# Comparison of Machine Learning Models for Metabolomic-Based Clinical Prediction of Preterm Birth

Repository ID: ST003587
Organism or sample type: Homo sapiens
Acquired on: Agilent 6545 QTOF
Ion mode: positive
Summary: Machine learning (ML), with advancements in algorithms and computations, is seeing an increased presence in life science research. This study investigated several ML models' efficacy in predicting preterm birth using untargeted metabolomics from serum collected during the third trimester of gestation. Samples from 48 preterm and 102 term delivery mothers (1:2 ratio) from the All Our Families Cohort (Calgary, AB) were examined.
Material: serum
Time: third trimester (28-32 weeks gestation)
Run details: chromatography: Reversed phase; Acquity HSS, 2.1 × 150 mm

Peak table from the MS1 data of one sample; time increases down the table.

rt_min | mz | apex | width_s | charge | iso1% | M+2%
12.18 | 613.401 | 7.0e2 | 13 | - | - | -
12.19 | 313.213 | 7.5e2 | 4 | - | - | -
12.20 | 123.091 | 2.1e3 | 253 | - | - | -
12.21 | 329.246 | 2.1e3 | 4 | 1 | 21 | -
12.21 | 373.210 | 1.8e3 | 3 | 1 | 23 | -
12.22 | 518.341 | 7.3e2 | 12 | - | - | -
12.26 | 311.149 | 1.1e3 | 5 | - | - | -
12.27 | 352.177 | 2.6e3 | 4 | 1 | 20 | 38
12.31 | 520.580 | 7.9e2 | 12 | - | - | -
12.32 | 490.351 | 3.2e3 | 4 | 1 | 30 | -
12.33 | 85.941 | 1.0e3 | 16 | - | - | -
12.33 | 591.388 | 6.3e2 | 15 | - | - | -
12.35 | 467.275 | 7.4e2 | 5 | - | - | -
12.36 | 809.500 | 1.0e3 | 3 | 1 | 42 | -
12.36 | 508.579 | 7.1e2 | 9 | 1 | 43 | -
12.37 | 305.246 | 2.5e3 | 3 | 1 | 22 | -
12.37 | 349.210 | 1.1e3 | 3 | 1 | 38 | -
12.38 | 365.160 | 7.9e2 | 4 | - | - | -
12.38 | 429.153 | 1.2e3 | 4 | - | - | -
12.41 | 99.968 | 2.2e3 | 16 | - | - | -
12.41 | 122.096 | 1.1e3 | 87 | - | - | -
12.41 | 381.203 | 7.7e2 | 5 | - | - | -
12.42 | 186.980 | 2.6e3 | 15 | 1 | 11 | -
12.43 | 142.991 | 7.3e2 | 7 | - | - | -
12.43 | 84.945 | 6.8e2 | 8 | - | - | -
12.43 | 576.330 | 6.6e2 | 5 | 1 | 49 | -
12.44 | 139.987 | 1.4e3 | 17 | - | - | -
12.44 | 521.308 | 7.3e2 | 5 | - | - | -
12.44 | 544.384 | 7.2e2 | 3 | 1 | 40 | -
12.44 | 100.956 | 1.6e3 | 16 | - | - | -
12.44 | 115.963 | 1.1e3 | 21 | - | - | -
12.44 | 114.956 | 9.3e2 | 16 | - | - | -
12.44 | 568.564 | 8.6e2 | 9 | - | - | -
12.45 | 140.995 | 1.6e3 | 15 | - | - | -
12.45 | 126.967 | 9.2e2 | 16 | - | - | -
12.45 | 243.884 | 1.3e3 | 5 | - | - | -
12.46 | 145.954 | 1.8e3 | 17 | - | - | -
12.46 | 101.964 | 8.1e2 | 15 | - | - | -
12.46 | 682.361 | 3.3e3 | 4 | 1 | 33 | -
12.48 | 548.393 | 2.5e3 | 3 | 1 | 29 | -
12.48 | 525.317 | 4.0e3 | 3 | 1 | 25 | -
12.48 | 659.286 | 2.7e3 | 5 | 1 | 34 | -
12.48 | 341.159 | 8.6e2 | 6 | - | - | -
12.49 | 451.301 | 5.9e2 | 3 | - | - | -
12.49 | 559.394 | 1.6e3 | 4 | 1 | 24 | -
12.49 | 340.165 | 1.2e3 | 6 | - | - | -
12.49 | 343.221 | 7.2e2 | 4 | - | - | -
12.49 | 727.271 | 6.4e2 | 3 | - | - | -
12.50 | 463.338 | 2.6e3 | 5 | 1 | 27 | -
12.50 | 140.067 | 1.9e3 | 5 | - | - | -
12.50 | 437.192 | 1.6e3 | 6 | - | - | -
12.50 | 485.320 | 1.2e3 | 3 | 1 | 32 | -
12.50 | 513.352 | 1.1e3 | 3 | - | - | -
12.50 | 511.335 | 9.7e2 | 3 | 1 | 28 | -
12.50 | 90.976 | 9.6e2 | 5 | - | - | -
12.50 | 515.368 | 6.7e2 | 5 | - | - | -
12.50 | 557.378 | 2.5e3 | 3 | 1 | 27 | -
12.50 | 507.363 | 7.5e2 | 3 | - | - | -
12.50 | 579.359 | 6.4e2 | 3 | - | - | -
12.51 | 338.169 | 2.7e3 | 6 | - | - | -
12.51 | 489.353 | 2.2e3 | 6 | 1 | 28 | -
12.51 | 405.153 | 1.5e3 | 6 | - | - | -
12.51 | 281.247 | 9.7e2 | 4 | - | - | -
12.51 | 561.410 | 1.3e3 | 5 | 1 | 35 | 23
12.51 | 531.362 | 1.1e3 | 3 | 1 | 37 | -
12.52 | 509.379 | 2.9e3 | 3 | 1 | 24 | -
12.52 | 635.483 | 7.1e2 | 4 | - | - | -
12.53 | 487.338 | 1.5e3 | 7 | - | - | -
12.53 | 640.343 | 8.9e2 | 3 | 1 | 32 | -
12.54 | 512.428 | 6.1e2 | 7 | - | - | -
12.55 | 381.203 | 1.4e3 | 4 | - | - | -
12.57 | 477.353 | 6.6e2 | 4 | - | - | -
12.61 | 412.319 | 6.1e2 | 191 | - | - | -
12.61 | 548.611 | 7.0e2 | 13 | 1 | 56 | -
12.62 | 284.910 | 7.6e2 | 11 | - | - | -
12.62 | 243.883 | 1.3e3 | 10 | - | - | -
12.68 | 536.611 | 6.8e2 | 12 | 1 | 47 | -
12.74 | 487.338 | 1.1e3 | 3 | 1 | 33 | -
12.74 | 502.350 | 1.1e3 | 3 | 1 | 38 | -
12.75 | 363.181 | 3.0e3 | 3 | 1 | 19 | 33
12.76 | 574.408 | 1.1e3 | 3 | 1 | 32 | -
12.78 | 558.398 | 1.8e3 | 3 | 1 | 32 | -
12.78 | 535.322 | 1.5e3 | 4 | 1 | 28 | -
12.85 | 502.388 | 2.9e3 | 3 | 1 | 28 | -
12.86 | 479.311 | 6.0e2 | 4 | - | - | -
12.88 | 552.633 | 6.9e2 | 12 | - | - | -
12.90 | 469.387 | 3.4e3 | 3 | 1 | 22 | -
12.91 | 514.445 | 2.7e3 | 3 | 1 | 29 | -
12.91 | 516.366 | 6.6e2 | 3 | - | - | -
12.92 | 521.418 | 1.6e3 | 6 | 1 | 31 | -
12.95 | 582.205 | 2.4e3 | 2 | 1 | 38 | 29
12.96 | 584.486 | 2.0e3 | 2 | 1 | 27 | -
12.96 | 559.129 | 1.3e3 | 3 | 1 | 51 | 38
12.96 | 554.174 | 6.8e2 | 2 | - | - | -
12.97 | 605.375 | 1.8e3 | 3 | 1 | 43 | -
12.97 | 542.384 | 1.5e3 | 4 | - | - | -
12.97 | 107.966 | 1.4e3 | 97 | - | - | -
12.97 | 535.333 | 1.1e3 | 6 | 1 | 35 | -
12.97 | 614.454 | 6.5e2 | 6 | - | - | -
12.98 | 591.385 | 3.7e3 | 5 | 1 | 29 | -
12.98 | 541.384 | 1.9e3 | 4 | - | - | -
12.98 | 537.410 | 1.9e3 | 3 | 1 | 29 | -
12.98 | 519.306 | 1.6e3 | 3 | 1 | 27 | -
12.98 | 559.394 | 1.6e3 | 4 | 1 | 32 | -
12.98 | 511.335 | 1.5e3 | 5 | 1 | 33 | -
12.98 | 613.367 | 1.0e3 | 5 | 1 | 32 | -
12.98 | 615.458 | 9.7e2 | 6 | - | - | -
12.98 | 489.353 | 3.6e3 | 4 | - | - | -
12.98 | 543.398 | 1.1e3 | 5 | - | - | -
12.99 | 90.976 | 3.2e3 | 5 | - | - | -
12.99 | 437.192 | 1.5e3 | 7 | - | - | -
12.99 | 493.324 | 1.3e3 | 5 | 1 | 29 | -
12.99 | 633.468 | 9.4e2 | 4 | - | - | -
12.99 | 675.377 | 9.3e2 | 4 | 1 | 38 | -
13.00 | 158.963 | 2.8e3 | 7 | - | - | -
13.00 | 613.442 | 1.0e3 | 5 | - | - | -
13.00 | 490.357 | 9.2e2 | 4 | - | - | -
13.00 | 587.506 | 8.8e2 | 4 | - | - | -
13.00 | 537.350 | 8.6e2 | 5 | - | - | -
13.00 | 449.140 | 7.5e2 | 5 | - | - | -
13.00 | 635.482 | 7.0e2 | 4 | - | - | -
13.01 | 515.368 | 2.3e3 | 4 | - | - | -
13.01 | 243.941 | 1.6e3 | 50 | - | - | -
13.02 | 140.068 | 1.9e3 | 7 | - | - | -
13.02 | 539.367 | 9.5e2 | 5 | - | - | -
13.03 | 517.384 | 8.0e2 | 6 | - | - | -
13.03 | 395.219 | 3.5e3 | 9 | 1 | 21 | -
13.03 | 294.937 | 7.3e2 | 52 | - | - | -
13.05 | 397.215 | 1.4e3 | 9 | 1 | 21 | -
13.07 | 406.328 | 3.5e3 | 8 | 1 | 23 | -
13.08 | 514.445 | 1.8e3 | 5 | 1 | 30 | -
13.09 | 469.387 | 6.5e2 | 5 | - | - | -
13.10 | 429.403 | 6.5e2 | 4 | - | - | -
13.13 | 513.351 | 2.2e3 | 3 | 1 | 28 | -
13.13 | 489.353 | 9.8e2 | 4 | 1 | 32 | -
13.14 | 615.457 | 2.7e3 | 3 | 1 | 33 | -
13.14 | 617.473 | 1.7e3 | 4 | 1 | 39 | -
13.14 | 639.455 | 8.3e2 | 3 | - | - | -
13.14 | 557.377 | 7.0e2 | 3 | - | - | -
13.14 | 380.208 | 4.1e3 | 7 | 1 | 23 | -
13.14 | 589.442 | 1.8e3 | 3 | 1 | 30 | -
13.14 | 535.395 | 1.5e3 | 3 | 1 | 31 | -
13.14 | 637.438 | 8.9e2 | 2 | - | - | -
13.14 | 407.169 | 6.1e2 | 6 | - | - | -
13.15 | 607.390 | 2.5e3 | 3 | 1 | 28 | -
13.15 | 463.374 | 8.0e2 | 3 | - | - | -
13.15 | 675.377 | 6.2e2 | 3 | - | - | -
13.15 | 339.181 | 1.3e3 | 7 | 1 | 20 | 40
13.15 | 558.471 | 8.3e2 | 4 | - | - | -
13.16 | 382.204 | 1.5e3 | 6 | 1 | 27 | -
13.18 | 586.502 | 2.8e3 | 4 | 1 | 31 | -
13.22 | 578.403 | 5.9e2 | 3 | - | - | -
13.31 | 124.087 | 1.5e3 | 100 | - | - | -
13.34 | 122.096 | 8.1e2 | 99 | - | - | -
13.36 | 615.457 | 9.0e2 | 8 | 1 | 40 | -
13.50 | 409.234 | 9.0e2 | 4 | - | - | -
13.67 | 103.955 | 3.9e3 | 92 | - | - | -
13.71 | 483.306 | 1.4e3 | 4 | 1 | 29 | -
13.73 | 127.072 | 9.1e2 | 10 | - | - | -
13.80 | 245.879 | 9.5e2 | 36 | - | - | -
13.83 | 430.912 | 6.9e2 | 45 | - | - | -
13.90 | 243.883 | 2.5e3 | 43 | - | - | -
13.90 | 337.103 | 6.5e2 | 49 | - | - | -
13.94 | 284.910 | 1.6e3 | 35 | - | - | -
13.94 | 286.905 | 6.8e2 | 36 | - | - | -
13.99 | 105.953 | 1.6e3 | 88 | - | - | -
14.02 | 633.148 | 7.4e2 | 4 | 1 | 57 | 40
14.09 | 460.267 | 1.4e3 | 17 | - | - | -
14.12 | 382.223 | 1.2e3 | 5 | - | - | -
14.12 | 639.455 | 1.0e3 | 4 | 1 | 35 | -
14.12 | 341.197 | 8.6e2 | 5 | - | - | -
14.12 | 542.476 | 2.9e3 | 4 | 1 | 34 | -
14.12 | 640.549 | 2.9e3 | 3 | 1 | 30 | -
14.13 | 541.382 | 6.4e2 | 3 | - | - | -
14.14 | 450.211 | 7.0e2 | 4 | - | - | -
14.23 | 441.403 | 9.1e2 | 6 | - | - | -
14.24 | 396.346 | 7.7e2 | 5 | - | - | -
14.25 | 418.328 | 6.9e2 | 5 | - | - | -
14.34 | 365.134 | 1.3e3 | 80 | - | - | -
14.34 | 494.564 | 6.5e2 | 81 | - | - | -
14.36 | 306.893 | 6.1e2 | 27 | - | - | -
14.41 | 145.984 | 6.5e2 | 94 | - | - | -
14.44 | 413.264 | 7.6e2 | 5 | - | - | -
14.50 | 393.296 | 1.1e3 | 5 | - | - | -
14.57 | 388.210 | 7.0e2 | 12 | - | - | -
14.59 | 629.233 | 1.2e3 | 5 | 1 | 38 | -
14.60 | 283.107 | 2.2e3 | 5 | - | - | -
14.60 | 581.238 | 2.1e3 | 4 | 1 | 34 | -
14.60 | 583.252 | 1.4e3 | 5 | - | - | -
14.60 | 607.251 | 1.3e3 | 5 | 1 | 34 | -
14.61 | 284.114 | 2.5e3 | 5 | 1 | 29 | -
14.63 | 641.188 | 2.5e3 | 6 | 1 | 35 | 37
14.73 | 286.905 | 1.5e3 | 12 | - | - | -
14.73 | 71.990 | 9.9e2 | 9 | - | - | -
14.73 | 101.964 | 3.3e3 | 13 | - | - | -
14.73 | 84.945 | 2.0e3 | 14 | - | - | -
14.73 | 117.959 | 1.8e3 | 12 | - | - | -
14.73 | 185.988 | 1.8e3 | 12 | - | - | -
14.73 | 128.962 | 1.4e3 | 14 | - | - | -
14.73 | 92.006 | 1.3e3 | 10 | - | - | -
14.73 | 86.941 | 7.6e2 | 13 | - | - | -
14.73 | 202.978 | 7.5e2 | 11 | - | - | -
14.74 | 141.983 | 2.3e3 | 13 | - | - | -
14.74 | 87.936 | 1.9e3 | 12 | - | - | -
14.75 | 284.910 | 3.4e3 | 12 | 1 | 16 | -
14.75 | 188.978 | 1.5e3 | 14 | - | - | -
14.75 | 116.971 | 5.9e2 | 17 | - | - | -
14.75 | 126.967 | 3.7e3 | 12 | 1 | 14 | -
14.75 | 124.964 | 3.5e3 | 8 | - | - | -
14.75 | 245.879 | 2.1e3 | 13 | - | - | -
14.75 | 138.980 | 1.8e3 | 10 | - | - | -
14.75 | 78.999 | 1.4e3 | 8 | - | - | -
14.75 | 187.982 | 1.1e3 | 13 | - | - | -
14.75 | 147.952 | 1.1e3 | 12 | - | - | -
14.75 | 111.020 | 1.1e3 | 14 | - | - | -
14.75 | 615.536 | 6.7e2 | 11 | - | - | -
14.76 | 91.008 | 2.2e3 | 10 | - | - | -
14.76 | 113.947 | 8.8e2 | 10 | - | - | -
14.76 | 102.954 | 8.7e2 | 12 | - | - | -
14.76 | 144.961 | 6.5e2 | 15 | - | - | -
14.76 | 59.929 | 5.9e2 | 13 | - | - | -
14.76 | 115.963 | 4.3e3 | 12 | - | - | -
14.76 | 142.991 | 2.4e3 | 16 | - | - | -
14.76 | 116.952 | 2.3e3 | 11 | - | - | -
14.76 | 92.503 | 1.6e3 | 9 | - | - | -
14.76 | 57.934 | 1.2e3 | 13 | - | - | -
14.76 | 70.495 | 8.1e2 | 9 | - | - | -
14.76 | 75.945 | 7.9e2 | 12 | - | - | -
14.77 | 160.949 | 4.0e3 | 10 | - | - | -
14.77 | 244.884 | 7.4e2 | 12 | - | - | -
14.77 | 71.492 | 7.0e2 | 7 | - | - | -
14.77 | 162.944 | 1.4e3 | 10 | - | - | -
14.77 | 125.972 | 9.0e2 | 12 | - | - | -
14.77 | 252.972 | 8.8e2 | 24 | - | - | -
14.85 | 614.533 | 2.2e3 | 11 | - | - | -
14.86 | 642.564 | 8.1e2 | 5 | 1 | 46 | -
14.87 | 299.257 | 1.8e3 | 6 | 1 | 24 | -
14.87 | 654.430 | 1.8e3 | 18 | - | - | -
14.87 | 263.236 | 9.9e2 | 6 | - | - | -
14.87 | 656.425 | 6.1e2 | 19 | - | - | -
14.87 | 317.268 | 3.3e3 | 7 | 1 | 21 | -
14.87 | 620.492 | 1.9e3 | 12 | - | - | -
14.87 | 369.350 | 7.5e2 | 15 | - | - | -
14.87 | 253.252 | 6.1e2 | 9 | - | - | -
14.88 | 597.506 | 9.0e2 | 13 | 1 | 38 | -
14.98 | 655.424 | 1.8e3 | 18 | - | - | -
14.98 | 651.423 | 8.7e2 | 9 | 1 | 41 | -
15.08 | 90.507 | 3.8e3 | 1 | - | - | -
15.08 | 619.489 | 3.7e3 | 1 | 1 | 28 | -
15.24 | 924.013 | 3.2e3 | 15 | - | - | -
15.46 | 122.053 | 3.5e3 | 36 | - | - | -
15.55 | 118.122 | 6.6e2 | 8 | - | - | -
15.89 | 924.013 | 3.6e3 | 57 | - | - | -
16.83 | 122.053 | 3.9e3 | 19 | - | - | -
17.18 | 122.053 | 3.8e3 | 19 | - | - | -
17.72 | 118.122 | 6.5e2 | 18 | - | - | -
17.81 | 924.013 | 3.4e3 | 19 | - | - | -
17.87 | 122.053 | 3.8e3 | 56 | - | - | -
18.07 | 924.013 | 3.5e3 | 19 | - | - | -
